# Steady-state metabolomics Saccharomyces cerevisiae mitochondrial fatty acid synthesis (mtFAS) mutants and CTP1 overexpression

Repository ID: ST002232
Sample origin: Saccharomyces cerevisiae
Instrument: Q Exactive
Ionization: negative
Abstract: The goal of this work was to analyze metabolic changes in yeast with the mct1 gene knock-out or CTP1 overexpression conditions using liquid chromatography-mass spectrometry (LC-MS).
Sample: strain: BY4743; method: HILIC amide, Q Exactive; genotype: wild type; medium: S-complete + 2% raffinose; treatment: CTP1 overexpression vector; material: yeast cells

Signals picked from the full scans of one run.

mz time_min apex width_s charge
256.084 1.32 1.6e6 3 -
229.073 1.32 1.5e6 9 -
307.143 1.32 1.4e6 3 -
309.122 1.32 1.4e6 6 -
304.132 1.32 1.4e6 2 -
258.100 1.32 1.4e6 14 -
184.052 1.32 1.4e6 10 -
319.142 1.32 1.3e6 7 -
317.127 1.33 1.5e6 6 -
82.030 1.34 6.4e6 1 -
106.045 1.34 2.4e6 2 -
106.046 1.34 1.4e6 1 -
124.016 1.34 2.4e6 7 -
167.037 1.34 2.1e6 18 -
198.042 1.34 2.1e6 10 -
147.040 1.34 1.4e6 6 -
134.047 1.35 1.4e6 6 -
196.886 1.36 4.0e6 2 -
135.971 1.36 1.4e6 8 -
131.045 1.37 3.7e6 31 -
92.014 1.37 1.5e6 12 -
82.041 1.37 6.4e6 5 -
82.030 1.37 4.9e6 2 -
136.892 1.38 4.8e6 2 -
122.073 1.39 1.8e6 27 -
82.030 1.40 5.9e6 4 -
91.034 1.40 2.5e6 44 -
112.986 1.41 1.4e6 4 -
305.084 1.41 1.4e6 4 -
573.208 1.44 4.9e6 1 -
197.047 1.44 1.6e6 12 -
534.263 1.44 1.4e6 4 -
182.047 1.44 6.9e6 16 -
120.021 1.44 6.9e6 3 -
141.021 1.44 5.3e6 2 -
170.047 1.44 5.1e6 15 -
108.021 1.44 4.2e6 3 -
144.044 1.44 3.5e6 3 -
121.028 1.44 3.4e6 3 -
124.016 1.44 2.7e6 2 -
129.034 1.44 2.3e6 5 -
156.032 1.44 1.9e6 2 -
133.016 1.44 1.9e6 3 -
183.031 1.44 1.6e6 18 -
142.016 1.44 1.5e6 2 -
145.016 1.46 2.8e6 3 -
103.018 1.46 1.8e6 2 -
168.032 1.46 1.8e6 2 -
381.232 1.47 1.7e6 6 -
307.195 1.47 6.1e6 4 1
471.267 1.47 2.6e6 2 1
123.068 1.47 2.2e6 1 -
351.221 1.47 1.7e6 4 -
309.174 1.48 8.2e6 4 1
279.164 1.48 6.3e6 4 1
573.208 1.48 5.8e6 1 -
353.200 1.48 5.6e6 4 -
255.100 1.48 3.8e6 7 -
134.060 1.48 3.4e6 43 -
337.206 1.48 3.2e6 5 1
176.083 1.48 3.0e6 43 -
214.110 1.48 2.8e6 26 -
165.078 1.48 2.7e6 12 -
289.110 1.48 2.6e6 1 -
323.190 1.48 2.6e6 5 -
274.098 1.48 2.5e6 1 -
367.216 1.48 1.9e6 3 -
489.278 1.48 1.9e6 3 -
151.099 1.48 1.9e6 5 -
462.205 1.48 1.7e6 4 -
580.331 1.48 1.7e6 4 -
321.211 1.48 1.7e6 4 -
365.237 1.48 1.7e6 4 -
219.089 1.48 1.5e6 16 -
238.093 1.48 1.4e6 3 -
275.095 1.48 8.6e6 1 -
134.895 1.48 6.2e6 2 -
450.290 1.49 1.6e6 5 -
411.242 1.49 1.4e6 4 -
119.045 1.49 2.3e6 22 -
97.005 1.49 1.9e6 8 -
176.998 1.49 1.9e6 3 -
425.258 1.49 1.3e6 4 -
82.030 1.50 6.2e6 4 -
121.028 1.50 3.0e6 2 -
131.041 1.50 3.0e6 12 -
114.010 1.50 1.6e6 2 -
326.188 1.50 4.8e6 5 -
147.032 1.51 7.2e6 6 -
397.227 1.51 3.1e6 4 -
176.047 1.51 2.8e6 44 -
203.058 1.51 2.7e6 38 -
102.010 1.51 2.1e6 6 -
134.040 1.51 1.6e6 37 -
186.086 1.51 1.4e6 34 -
297.153 1.52 5.7e6 4 1
279.127 1.52 2.1e6 6 -
349.206 1.52 2.0e6 5 -
441.253 1.52 1.9e6 5 -
106.037 1.53 3.9e6 2 -
134.895 1.53 2.9e6 2 -
281.143 1.53 2.0e6 6 -
82.030 1.54 7.1e6 2 -
106.045 1.54 3.9e6 3 -
186.042 1.54 2.3e6 7 -
106.046 1.54 1.7e6 6 -
119.025 1.55 7.8e6 45 -
149.047 1.55 7.2e6 44 -
99.020 1.55 3.3e6 4 -
79.030 1.55 3.3e6 45 -
130.046 1.55 3.2e6 7 -
118.005 1.55 3.0e6 5 -
158.056 1.55 2.9e6 45 -
144.021 1.55 2.9e6 4 -
124.016 1.55 2.4e6 3 -
138.031 1.55 2.3e6 19 -
119.049 1.55 2.1e6 7 -
185.071 1.55 1.7e6 26 -
135.040 1.55 1.4e6 8 -
152.003 1.55 1.3e6 6 -
291.200 1.55 1.6e6 5 -
321.174 1.55 1.3e6 6 -
162.903 1.56 1.9e6 5 -
117.021 1.56 4.3e6 3 -
106.045 1.56 3.5e6 2 -
172.027 1.56 1.3e6 3 -
107.026 1.57 9.6e6 19 -
82.030 1.57 5.9e6 5 -
110.036 1.57 5.7e6 44 -
161.047 1.57 8.0e6 42 -
82.041 1.57 7.6e6 5 -
214.074 1.57 7.2e6 30 -
174.079 1.57 6.2e6 43 -
216.089 1.57 5.9e6 45 -
135.068 1.57 5.8e6 24 -
172.052 1.57 4.3e6 18 -
199.074 1.57 4.1e6 27 -
150.031 1.57 3.9e6 4 -
191.058 1.57 3.8e6 19 -
137.036 1.57 3.3e6 45 -
212.058 1.57 3.2e6 9 -
123.020 1.57 3.1e6 19 -
238.085 1.57 3.0e6 14 -
178.062 1.57 2.6e6 45 -
215.094 1.57 2.5e6 29 -
208.063 1.57 2.5e6 10 -
151.052 1.57 2.4e6 44 -
197.058 1.57 2.3e6 16 -
277.184 1.57 2.3e6 5 -
149.036 1.57 2.1e6 18 -
187.082 1.57 2.1e6 12 -
244.084 1.57 2.0e6 2 -
139.052 1.57 1.9e6 6 -
173.058 1.57 1.8e6 2 -
179.058 1.57 1.8e6 41 -
137.047 1.57 1.6e6 4 -
175.026 1.57 1.5e6 4 -
174.031 1.57 1.4e6 7 -
213.053 1.57 1.4e6 6 -
171.032 1.58 2.0e6 4 -
110.073 1.58 2.7e6 6 -
137.084 1.58 1.7e6 2 -
347.116 1.60 5.0e6 2 -
226.831 1.60 3.4e6 1 -
288.114 1.60 3.4e6 1 -
134.895 1.60 2.9e6 2 -
346.119 1.60 1.6e6 2 -
229.084 1.61 3.4e6 6 -
218.105 1.61 2.5e6 7 -
293.127 1.61 2.2e6 1 -
215.069 1.61 2.2e6 26 -
292.132 1.61 2.0e6 1 -
230.068 1.61 2.0e6 12 -
268.132 1.61 1.8e6 2 -
270.111 1.61 1.7e6 4 -
277.096 1.61 1.5e6 2 -
140.026 1.62 1.5e6 2 -
130.029 1.62 1.8e6 2 -
142.016 1.62 1.6e6 4 -
401.233 1.64 4.4e6 5 1
82.041 1.64 6.1e6 3 -
82.030 1.64 3.6e6 1 -
179.094 1.64 1.3e6 7 -
95.025 1.66 7.2e6 45 -
82.030 1.66 6.1e6 2 -
82.041 1.66 6.0e6 1 -
117.021 1.66 4.5e6 3 -
145.016 1.66 2.5e6 2 -
239.069 1.66 2.5e6 5 -
106.046 1.66 2.2e6 1 -
215.058 1.66 1.6e6 10 -
274.098 1.67 3.5e6 2 -
226.110 1.67 2.6e6 8 -
254.116 1.67 2.0e6 6 -
292.132 1.67 1.8e6 3 -
319.143 1.67 1.3e6 4 -
82.041 1.68 6.4e6 2 -
103.018 1.69 1.4e6 4 -
134.895 1.69 6.1e6 2 -
308.127 1.69 1.6e6 6 -
307.143 1.69 1.4e6 6 -
279.100 1.69 1.3e6 4 -
241.996 1.70 2.2e6 3 -
915.600 1.71 2.8e6 3 1
82.030 1.71 5.2e6 2 -
269.078 1.72 9.1e6 1 -
165.041 1.72 6.3e6 1 -
239.060 1.72 6.2e6 1 -
91.022 1.72 5.5e6 1 -
122.062 1.72 4.8e6 1 -
195.139 1.72 3.3e6 3 -
269.131 1.72 2.9e6 3 -
313.079 1.72 2.8e6 1 -
297.047 1.72 2.5e6 1 -
196.886 1.72 2.0e6 2 -
239.129 1.72 1.8e6 4 -
112.986 1.72 1.8e6 2 -
139.007 1.72 1.7e6 3 -
85.005 1.73 5.2e6 42 -
431.140 1.73 8.5e6 5 -
82.041 1.73 7.0e6 4 -
447.135 1.73 5.7e6 4 -
697.291 1.73 3.3e6 4 1
671.269 1.73 2.6e6 3 1
77.259 1.73 1.4e6 3 -
185.028 1.73 1.7e6 7 -
124.016 1.74 2.8e6 2 -
82.030 1.75 6.5e6 3 -
99.020 1.75 4.1e6 8 -
106.045 1.75 3.3e6 4 -
121.028 1.75 2.7e6 4 -
106.046 1.75 1.9e6 3 -
121.056 1.75 1.5e6 8 -
114.020 1.75 1.4e6 8 -
679.298 1.76 4.6e6 5 -
305.127 1.76 2.4e6 1 -
305.176 1.76 1.8e6 4 -
124.992 1.76 8.8e6 4 -
136.892 1.76 5.4e6 1 -
133.057 1.76 1.5e6 34 -
432.143 1.77 1.7e6 2 -
291.197 1.77 6.4e6 3 1
637.175 1.77 1.7e6 3 -
474.286 1.77 1.4e6 3 -
82.030 1.78 4.7e6 2 -
120.061 1.78 1.9e6 18 -
209.083 1.78 1.5e6 7 -
204.053 1.79 1.6e6 5 -
188.047 1.79 1.5e6 19 -
443.248 1.79 4.1e6 4 -
291.160 1.79 3.5e6 4 -
272.231 1.79 1.7e6 5 -
165.041 1.80 6.8e6 4 -
300.026 1.80 2.3e6 4 -
581.050 1.80 2.0e6 4 -
246.100 1.80 1.5e6 4 -
226.007 1.80 1.3e6 3 -
447.064 1.80 9.5e6 2 1
96.057 1.80 7.9e6 44 -
108.057 1.80 6.6e6 43 -
134.073 1.80 4.7e6 44 -
81.046 1.80 4.5e6 26 -
148.063 1.80 4.2e6 13 -
507.031 1.80 4.0e6 3 1
146.047 1.80 3.1e6 5 -
433.012 1.80 2.6e6 2 -
202.110 1.80 2.4e6 2 -
166.062 1.80 2.4e6 18 -
149.084 1.80 2.4e6 3 -
176.094 1.80 2.3e6 26 -
293.127 1.80 2.0e6 5 -
395.244 1.80 1.9e6 5 -
160.088 1.80 1.7e6 5 -
193.073 1.80 1.6e6 15 -
457.296 1.80 1.5e6 4 -
245.116 1.80 1.5e6 4 -
252.090 1.80 1.4e6 3 -
82.954 1.80 9.6e6 3 -
136.892 1.80 9.0e6 2 -
91.022 1.80 7.9e6 2 -
269.078 1.80 6.5e6 2 -
297.047 1.80 5.9e6 2 -
313.079 1.80 5.4e6 2 -
331.228 1.80 5.1e6 2 1
365.200 1.80 4.8e6 4 1
207.139 1.80 4.6e6 2 -
313.217 1.80 4.6e6 3 1
247.170 1.80 3.9e6 2 -
135.971 1.80 3.5e6 2 -
257.212 1.80 3.0e6 3 -
122.062 1.80 2.7e6 2 -
149.010 1.80 2.6e6 2 -
172.080 1.80 2.1e6 2 -
401.023 1.80 1.9e6 2 -
220.147 1.80 1.7e6 4 -
369.051 1.80 1.4e6 2 -
358.993 1.80 1.4e6 4 -
315.233 1.80 1.3e6 2 -
269.249 1.81 2.1e6 6 -
333.244 1.81 1.5e6 2 -
279.233 1.81 9.1e6 6 -
417.322 1.81 4.6e6 6 -
242.068 1.81 1.7e6 3 -
417.251 1.81 1.6e6 3 -
134.047 1.81 1.6e6 8 -
256.095 1.81 1.6e6 4 -
231.100 1.81 1.6e6 7 -
221.058 1.81 1.5e6 3 -
321.122 1.81 1.5e6 3 -
311.186 1.81 1.5e6 3 -
185.058 1.81 1.4e6 6 -
279.100 1.81 1.3e6 3 -
225.078 1.81 1.3e6 3 -
255.219 1.81 1.3e6 2 -
216.053 1.82 1.4e6 21 -
82.030 1.82 5.5e6 2 -
253.231 1.82 3.0e6 1 -
156.032 1.83 1.8e6 3 -
695.453 1.83 7.6e6 5 1
164.047 1.83 4.5e6 44 -
176.058 1.83 2.9e6 5 -
291.111 1.83 2.8e6 1 -
420.250 1.83 2.7e6 5 -
177.042 1.83 2.4e6 13 -
461.186 1.83 2.0e6 3 -
122.056 1.83 1.7e6 4 -
251.069 1.83 1.7e6 4 -
403.306 1.83 1.5e6 4 -
201.042 1.83 1.3e6 16 -
110.958 1.83 3.7e6 3 -
211.134 1.83 3.3e6 5 -
110.976 1.83 1.8e6 1 -
82.041 1.84 6.0e6 2 -
534.083 1.84 3.4e6 2 -
122.062 1.84 3.0e6 1 -
301.166 1.84 3.0e6 5 -
289.110 1.84 2.5e6 1 -
102.010 1.84 2.3e6 3 -
96.964 1.84 2.1e6 2 -
136.016 1.84 1.5e6 4 -
167.144 1.84 1.4e6 3 -
290.116 1.84 1.4e6 2 -
133.016 1.84 1.3e6 3 -
120.044 1.84 1.3e6 2 -
267.233 1.84 5.5e6 6 1
243.197 1.84 4.3e6 3 -
413.124 1.84 3.1e6 3 -
280.236 1.84 1.9e6 5 -
611.526 1.84 1.8e6 3 -
366.301 1.84 1.5e6 2 -
613.338 1.84 1.5e6 7 -
318.255 1.85 6.1e6 3 1
149.055 1.85 1.5e6 2 -
294.207 1.85 1.5e6 4 -
630.484 1.85 1.4e6 4 -
628.470 1.85 4.5e6 4 -
248.080 1.85 3.3e6 4 -
312.218 1.85 2.5e6 5 -
294.244 1.85 2.2e6 4 -
325.275 1.85 2.0e6 5 -
232.084 1.85 1.8e6 12 -
240.059 1.85 1.7e6 4 -
254.207 1.86 2.6e6 3 -
277.217 1.86 1.6e6 3 -
418.326 1.86 1.5e6 4 -
74.271 1.86 1.3e6 1 -
320.271 1.86 1.8e6 4 -
150.067 1.87 4.7e6 2 -
225.026 1.87 3.4e6 3 -
335.234 1.87 2.3e6 4 -
277.229 1.87 2.1e6 4 -
229.181 1.87 1.6e6 6 -
157.087 1.87 1.4e6 4 -
269.219 1.87 1.3e6 4 -
224.028 1.87 4.4e6 3 -
171.103 1.87 4.3e6 5 -
251.202 1.87 3.2e6 4 -
284.223 1.87 2.7e6 4 -
629.473 1.87 1.8e6 3 -
257.079 1.87 1.6e6 3 -
268.200 1.87 1.5e6 5 -
74.271 1.87 1.4e6 2 -
201.114 1.87 1.3e6 2 -
241.217 1.87 9.1e6 4 1
279.124 1.87 8.7e6 7 -
283.192 1.87 6.1e6 1 -
340.228 1.87 4.7e6 4 -
74.160 1.87 4.1e6 4 -
341.270 1.87 3.9e6 4 -
133.066 1.87 3.9e6 6 -
431.302 1.87 3.7e6 4 -
292.228 1.87 3.4e6 3 -
415.203 1.87 3.4e6 6 -
389.291 1.87 3.1e6 5 -
128.942 1.87 2.9e6 5 -
117.929 1.87 2.8e6 5 -
263.165 1.87 2.3e6 3 -
299.186 1.87 2.3e6 6 -
683.417 1.87 2.2e6 3 -
74.159 1.87 1.8e6 5 -
